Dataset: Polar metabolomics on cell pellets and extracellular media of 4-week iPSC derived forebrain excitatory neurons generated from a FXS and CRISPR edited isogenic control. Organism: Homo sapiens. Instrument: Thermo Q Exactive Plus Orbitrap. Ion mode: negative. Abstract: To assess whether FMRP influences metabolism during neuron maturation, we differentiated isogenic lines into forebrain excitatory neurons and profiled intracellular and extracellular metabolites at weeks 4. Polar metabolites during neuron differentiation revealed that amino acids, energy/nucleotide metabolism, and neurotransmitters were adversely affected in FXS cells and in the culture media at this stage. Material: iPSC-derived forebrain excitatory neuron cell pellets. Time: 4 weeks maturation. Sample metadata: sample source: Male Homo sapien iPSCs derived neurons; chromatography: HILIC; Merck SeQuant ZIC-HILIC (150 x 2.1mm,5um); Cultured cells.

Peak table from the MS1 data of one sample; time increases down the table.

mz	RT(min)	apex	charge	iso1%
114.051	6.50	3.6e5	-	-
114.045	6.50	1.9e5	-	-
114.042	6.50	1.6e5	-	-
254.015	6.53	5.7e5	-	-
115.052	6.53	2.8e5	-	-
246.044	6.53	2.7e5	1	15
156.066	6.53	1.4e5	-	-
114.058	6.55	4.8e5	1	16
169.097	6.55	3.4e5	-	-
96.976	6.55	3.2e5	-	-
114.065	6.55	2.7e5	-	-
114.062	6.55	2.2e5	-	-
114.018	6.55	2.2e5	-	-
221.154	6.55	1.6e5	-	-
119.072	6.58	3.3e5	-	-
105.018	6.58	1.9e5	-	-
294.179	6.58	1.8e5	-	-
173.957	6.58	1.7e5	-	-
135.011	6.58	1.4e5	-	-
237.124	6.60	6.8e5	-	-
339.094	6.60	1.5e5	1	7
103.998	6.60	1.2e5	-	-
288.073	6.60	1.2e5	-	-
136.990	6.60	1.0e5	-	-
317.112	6.60	1.7e5	-	-
95.979	6.62	4.3e5	-	-
175.072	6.62	1.5e5	-	-
118.050	6.62	1.2e5	-	-
106.980	6.62	1.1e5	-	-
139.006	6.62	1.0e5	-	-
202.048	6.65	7.6e5	-	-
354.032	6.65	4.8e5	1	15
114.060	6.65	2.6e5	-	-
114.094	6.65	2.2e5	-	-
265.148	6.65	2.1e5	1	15
242.041	6.65	2.1e5	-	-
114.018	6.65	2.0e5	-	-
114.042	6.65	1.5e5	-	-
172.046	6.65	1.1e5	-	-
294.994	6.65	1.1e5	-	-
399.097	6.65	1.1e5	-	-
265.044	6.65	1.0e5	-	-
354.083	6.65	2.3e5	1	17
383.123	6.67	7.2e5	1	22
389.143	6.67	2.0e5	1	23
136.051	6.69	7.8e5	-	-
81.044	6.69	7.1e5	-	-
405.105	6.69	1.9e5	-	-
372.094	6.69	1.7e5	-	-
391.155	6.69	1.4e5	-	-
137.046	6.69	1.1e5	-	-
163.039	6.69	1.0e5	-	-
148.062	6.69	1.0e5	-	-
308.013	6.69	1.0e5	-	-
115.014	6.69	9.8e4	-	-
208.068	6.69	9.7e4	-	-
112.039	6.72	6.2e5	-	-
225.089	6.72	2.8e5	-	-
117.020	6.72	2.0e5	-	-
200.057	6.72	1.8e5	-	-
120.019	6.72	1.6e5	-	-
211.073	6.72	1.6e5	-	-
159.030	6.72	1.6e5	-	-
169.051	6.72	1.6e5	-	-
155.035	6.72	1.5e5	-	-
199.062	6.72	1.4e5	-	-
160.062	6.72	1.3e5	-	-
229.084	6.72	1.3e5	-	-
176.046	6.72	1.3e5	-	-
170.046	6.72	1.3e5	-	-
135.019	6.72	1.3e5	-	-
177.041	6.72	1.2e5	-	-
172.051	6.72	1.2e5	-	-
212.057	6.72	1.1e5	-	-
185.046	6.72	1.1e5	-	-
162.030	6.72	1.1e5	-	-
257.116	6.72	1.1e5	-	-
172.070	6.72	1.1e5	-	-
218.068	6.72	1.0e5	-	-
199.073	6.72	1.0e5	-	-
227.105	6.72	1.0e5	-	-
197.082	6.72	9.8e4	-	-
115.029	6.72	9.7e4	-	-
114.019	6.74	1.9e5	-	-
283.069	6.74	1.3e5	-	-
104.024	6.74	1.0e5	-	-
253.086	6.77	3.8e5	1	8
206.030	6.77	1.5e5	-	-
76.003	6.77	1.2e5	-	-
76.987	6.81	1.0e5	-	-
347.026	6.86	1.1e5	-	-
228.089	6.89	1.8e5	-	-
230.105	6.89	1.3e5	-	-
243.100	6.89	1.2e5	-	-
255.100	6.89	1.1e5	-	-
100.984	6.91	1.7e5	-	-
287.052	6.93	2.2e5	-	-
74.992	6.93	9.7e4	-	-
162.959	6.96	2.1e5	-	-
327.057	6.96	1.5e5	1	5
228.932	6.98	1.1e5	-	-
222.098	6.98	1.0e5	-	-
196.074	7.01	1.4e5	-	-
90.970	7.01	1.2e5	-	-
255.822	7.05	1.2e5	-	-
257.819	7.05	1.1e5	-	-
197.807	7.10	7.1e5	-	-
195.810	7.10	5.6e5	-	-
199.804	7.10	3.6e5	-	-
167.836	7.10	2.1e5	-	-
164.835	7.10	1.5e5	-	-
229.997	7.13	3.9e5	1	20
169.833	7.13	2.6e5	-	-
227.008	7.13	1.1e5	-	-
245.007	7.13	1.1e5	-	-
226.984	7.13	1.0e5	-	-
254.882	7.13	2.5e5	-	-
252.884	7.13	2.2e5	-	-
160.841	7.15	6.0e5	-	-
162.838	7.15	5.7e5	-	-
262.996	7.15	4.6e5	1	7
260.998	7.15	4.4e5	-	-
132.867	7.15	4.0e5	-	-
228.009	7.15	3.7e5	1	8
210.982	7.15	3.5e5	-	-
163.024	7.15	3.4e5	-	-
103.002	7.15	1.5e5	-	-
182.824	7.15	1.2e5	-	-
165.040	7.17	6.6e5	-	-
131.035	7.17	4.4e5	-	-
165.837	7.17	4.1e5	-	-
164.038	7.17	1.4e5	-	-
119.024	7.17	1.1e5	-	-
239.004	7.18	2.5e5	-	-
164.839	7.20	6.2e5	-	-
138.874	7.20	4.3e5	-	-
136.876	7.20	3.6e5	-	-
245.114	7.20	2.0e5	1	15
140.872	7.20	1.2e5	-	-
118.000	7.20	1.2e5	-	-
316.981	7.20	1.1e5	-	-
293.055	7.22	3.6e5	1	12
329.923	7.22	2.3e5	-	-
150.886	7.22	2.1e5	-	-
116.003	7.22	1.3e5	-	-
292.104	7.22	1.2e5	-	-
110.975	7.22	1.0e5	-	-
110.925	7.22	1.0e5	-	-
406.903	7.23	1.7e5	1	29
389.020	7.25	1.9e5	1	15
108.901	7.25	1.3e5	-	-
275.935	7.25	1.3e5	-	-
259.921	7.25	1.2e5	-	-
388.023	7.25	9.9e4	-	-
168.831	7.25	9.8e4	-	-
190.892	7.25	9.8e4	-	-
169.097	7.27	3.1e5	-	-
78.958	7.27	3.0e5	-	-
133.886	7.27	1.9e5	-	-
112.039	7.29	7.2e5	-	-
131.035	7.29	5.4e5	-	-
248.054	7.29	1.8e5	1	5
174.946	7.29	1.4e5	-	-
199.954	7.29	1.4e5	-	-
286.880	7.29	1.3e5	-	-
249.024	7.29	1.2e5	-	-
148.863	7.29	1.2e5	-	-
311.042	7.29	1.2e5	-	-
217.059	7.29	1.2e5	-	-
370.869	7.30	1.9e5	1	32
346.891	7.30	1.9e5	1	20
246.057	7.32	5.0e5	-	-
146.866	7.32	3.2e5	-	-
310.902	7.34	3.6e5	1	17
144.869	7.34	3.3e5	-	-
292.892	7.34	2.4e5	-	-
197.957	7.34	2.2e5	-	-
196.064	7.34	1.7e5	-	-
234.931	7.34	1.4e5	-	-
132.945	7.34	1.3e5	-	-
112.984	7.37	7.3e5	-	-
162.842	7.37	6.2e5	-	-
105.018	7.37	4.1e5	-	-
252.942	7.37	3.7e5	-	-
332.916	7.37	3.6e5	1	20
158.081	7.37	3.4e5	-	-
364.889	7.37	3.3e5	1	29
134.883	7.37	3.2e5	-	-
166.835	7.37	2.2e5	-	-
270.798	7.37	1.6e5	-	-
257.925	7.37	1.6e5	-	-
306.077	7.37	1.5e5	-	-
112.998	7.37	1.5e5	-	-
215.010	7.37	1.4e5	-	-
110.898	7.37	1.1e5	-	-
221.049	7.37	1.0e5	-	-
258.921	7.37	6.3e5	-	-
276.932	7.37	5.3e5	-	-
418.113	7.37	1.5e5	1	13
346.879	7.37	1.1e5	-	-
